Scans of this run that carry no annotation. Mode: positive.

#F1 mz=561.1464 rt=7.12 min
strong (>30%): 207.063
medium (5-30%): 163.039 208.070 177.056 175.040
weak (<5%): 176.040 164.031 177.102

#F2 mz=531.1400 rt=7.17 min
strong (>30%): 177.054 163.039 167.071
medium (5-30%): 145.023 178.059 207.066 271.092 164.040 99.039 149.062 351.116
weak (<5%): 249.182 247.099

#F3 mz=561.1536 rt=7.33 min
strong (>30%): 207.065
medium (5-30%): 175.037 177.055 208.069 163.032
weak (<5%): 121.027

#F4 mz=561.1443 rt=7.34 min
strong (>30%): 207.065
medium (5-30%): 208.067 177.054 163.041 208.110 175.041
weak (<5%): 339.110 325.091 545.144 451.238

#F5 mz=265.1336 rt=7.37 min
strong (>30%): 83.048 93.070 107.086
medium (5-30%): 91.053 99.044 117.070 105.070 131.085 159.077 168.096 143.087 95.048 163.073 132.091 147.076 169.080 79.051 191.069 145.101 123.041 142.079 81.069 145.064 163.105 121.062 173.058 95.012 84.055 101.073 119.085 69.072 229.117 157.098 230.126 77.044 159.115

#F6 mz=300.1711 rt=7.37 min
strong (>30%): 123.044 105.033 183.066 165.055 83.049
medium (5-30%): 137.063 95.049 184.069 131.086 163.074 106.038 191.070 135.113 201.127 124.049 159.082 166.067 97.062
weak (<5%): 93.069 145.066 135.079 132.112 131.110 143.087 209.093 173.114 229.125 109.094 138.065 167.070

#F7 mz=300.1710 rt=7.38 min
strong (>30%): 105.034 183.065 123.044 165.055
medium (5-30%): 137.060 83.049 184.068 95.049 131.084 106.035 145.064 124.045 201.125 138.058 117.072 69.068 91.052 93.073 163.075 211.115
weak (<5%): 119.088 79.053 187.067 166.065 173.128 107.088 191.069 159.078 167.066 229.120 84.050 127.020 145.096 67.053 81.071

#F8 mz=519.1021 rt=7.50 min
strong (>30%): 271.060
medium (5-30%): 272.062 151.075 175.072
weak (<5%): 273.059 325.192 337.148 291.085 338.151 338.195 519.109 69.034 325.138

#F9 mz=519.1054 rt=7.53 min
strong (>30%): 271.058
medium (5-30%): 151.074 272.066 175.076 337.153 163.040
weak (<5%): 325.168 325.138 177.085 519.106 85.058 243.116 215.173 301.125 293.107 317.062 339.157

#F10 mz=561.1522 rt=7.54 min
strong (>30%): 207.064
medium (5-30%): 208.069 175.038 163.035
weak (<5%): 209.071

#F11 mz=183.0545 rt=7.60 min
strong (>30%): 67.053 95.049
medium (5-30%): 123.046 77.038 91.053 125.021 65.041 81.070 109.065 137.060
weak (<5%): 79.057 97.026 69.034 83.015 66.040 68.062 83.050 171.110 96.053 119.050 93.072

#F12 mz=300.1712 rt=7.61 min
strong (>30%): 183.065 123.043
medium (5-30%): 165.055 95.049 93.069 184.068 135.116
weak (<5%): 137.058 141.050 107.085 67.053 124.045

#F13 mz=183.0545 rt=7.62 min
strong (>30%): 67.053 95.050 123.044
medium (5-30%): 77.041 91.054 65.038 109.064 125.022 119.049 81.069 79.054 97.028 81.033 105.041 68.055 124.047 108.054
weak (<5%): 93.068 83.045 141.051 96.053 109.026 83.018 73.026 137.062

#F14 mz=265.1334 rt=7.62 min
strong (>30%): 93.070 107.084 123.044
medium (5-30%): 95.051 135.115 67.053 183.068 131.084 91.057 121.100 83.049 94.071 165.053 119.088 129.070 69.070 145.103 117.068 109.066 183.117 105.068 79.054 125.056 128.064 133.101 145.075 77.048 123.129 141.057 120.090 99.043 110.123 121.064 82.028 109.097 149.060

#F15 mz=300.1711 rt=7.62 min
strong (>30%): 183.065 123.044
medium (5-30%): 165.056 95.047 184.070 135.117 93.069 137.061
weak (<5%): 107.085 67.054 124.050 141.056

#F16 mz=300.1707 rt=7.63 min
strong (>30%): 183.065 123.044
medium (5-30%): 165.054 184.067 95.049 135.117 93.069
weak (<5%): 124.046 141.055 107.086 125.022

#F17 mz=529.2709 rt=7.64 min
strong (>30%): 183.065 177.055
medium (5-30%): 313.179 271.134 184.067 201.165 159.115 123.045 253.125 247.129 165.057 295.170 145.102 163.038 147.119
weak (<5%): 331.190 314.180 225.125 187.137 95.047 139.039 178.061 145.031 211.120 272.134 173.131

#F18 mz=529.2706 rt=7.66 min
strong (>30%): 183.064 177.055
medium (5-30%): 313.174 271.136 184.070 253.123 145.028 123.042 163.037 295.163 247.129 201.167 159.117 145.100 147.115 165.053 187.147
weak (<5%): 285.179 267.177 211.093 119.086 331.191 209.135 225.126 143.083 178.060 133.103 201.129 296.176 209.167 121.101 254.134

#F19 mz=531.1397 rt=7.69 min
strong (>30%): 177.055
medium (5-30%): 183.066 163.042 178.059 145.027
weak (<5%): 164.038

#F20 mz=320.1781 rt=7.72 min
strong (>30%): 192.103
medium (5-30%): 146.094 123.118 174.088 238.102 193.103 152.073 200.102 164.110 188.105 320.179 256.175 218.114 224.017 127.057 157.101 252.146 192.160 105.065 220.125 238.140 275.085 179.085 93.103 229.178

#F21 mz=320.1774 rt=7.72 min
strong (>30%): 192.101
medium (5-30%): 238.104 123.118 302.173 256.167 193.107 264.127 105.067 252.123 200.105 164.112 274.182 206.108 198.098 220.097 147.116 136.039 275.170 182.047 237.135 164.071 221.086 257.172 246.154 148.122 188.120 122.061
weak (<5%): 198.072

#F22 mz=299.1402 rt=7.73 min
strong (>30%): 183.066 123.043 83.048 165.055
medium (5-30%): 105.032 95.049 107.085 135.116 93.070 184.070 137.063 84.048 83.085 97.062 141.052 123.114 135.082
weak (<5%): 71.055 125.024 166.058 117.074 131.089 201.074 173.135 119.079 163.070 109.112 187.072 121.060 179.071 69.068 145.065 170.106 107.044 136.113 143.089

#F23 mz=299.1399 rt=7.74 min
strong (>30%): 183.064 83.049 123.043 165.055 95.048
medium (5-30%): 141.054 105.035 125.058 137.060 201.078 67.053 184.065 107.048 143.087 84.054 107.086 135.119 93.071 159.076 97.031 133.095 125.021 201.133 81.032 69.068 187.074 191.063 121.098
weak (<5%): 135.084 85.064 229.114 117.069 97.067 124.053 151.076

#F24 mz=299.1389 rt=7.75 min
strong (>30%): 183.064 83.049 123.044 165.055
medium (5-30%): 105.033 95.051 141.055 97.065 184.065 201.077 93.071 125.056 79.053 137.061 135.119 229.115 125.022 107.093 131.083
weak (<5%): 201.125 84.054 119.084 91.054 107.053 163.093 99.039 191.079 119.125 199.126 149.053

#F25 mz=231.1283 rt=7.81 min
strong (>30%): 95.013 121.099 93.069
medium (5-30%): 105.070 91.053 119.081 85.063 97.025 122.107 81.066 123.064 96.016 159.081 77.040 103.064 165.078
weak (<5%): 79.056 109.063 121.063

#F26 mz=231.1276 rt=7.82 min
strong (>30%): 95.013
medium (5-30%): 93.071 121.100 109.065 96.015 105.070 91.054 79.053 81.070
weak (<5%): 119.085 77.039 85.064 122.105 145.101 97.025

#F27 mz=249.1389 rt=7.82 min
strong (>30%): 95.013 121.101
medium (5-30%): 93.070 105.069 85.066 122.102 99.043 147.081 81.066 117.067 95.051
weak (<5%): 96.014 79.056 83.048 77.038 67.053 92.056 119.085 67.016 91.056 109.066 107.087 128.051 81.035 131.083

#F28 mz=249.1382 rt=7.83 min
strong (>30%): 95.013 121.100
medium (5-30%): 93.071 85.064 105.069 96.014 79.055 91.053 119.082 109.064
weak (<5%): 99.043 133.077 81.074 95.083 165.089 81.031 122.105 77.039

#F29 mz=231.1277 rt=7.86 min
strong (>30%): 95.013
medium (5-30%): 93.070 121.101 105.070 91.054 79.053 81.069 119.084 96.017 109.065
weak (<5%): 77.038

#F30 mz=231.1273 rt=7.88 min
strong (>30%): 95.012
medium (5-30%): 93.070 121.101 105.068 79.054 91.053 81.071 119.086
weak (<5%): 96.016 77.038 122.104 109.064

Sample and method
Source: Eremophila pterocarpa
Instrument: micrOTOF-Q II
Study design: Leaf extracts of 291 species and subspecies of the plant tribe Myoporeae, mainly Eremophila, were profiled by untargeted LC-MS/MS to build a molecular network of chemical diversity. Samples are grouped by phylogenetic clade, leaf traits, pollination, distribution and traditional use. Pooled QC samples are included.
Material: leaf extract
Setting: eremean
Phylogenetic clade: h10
Project: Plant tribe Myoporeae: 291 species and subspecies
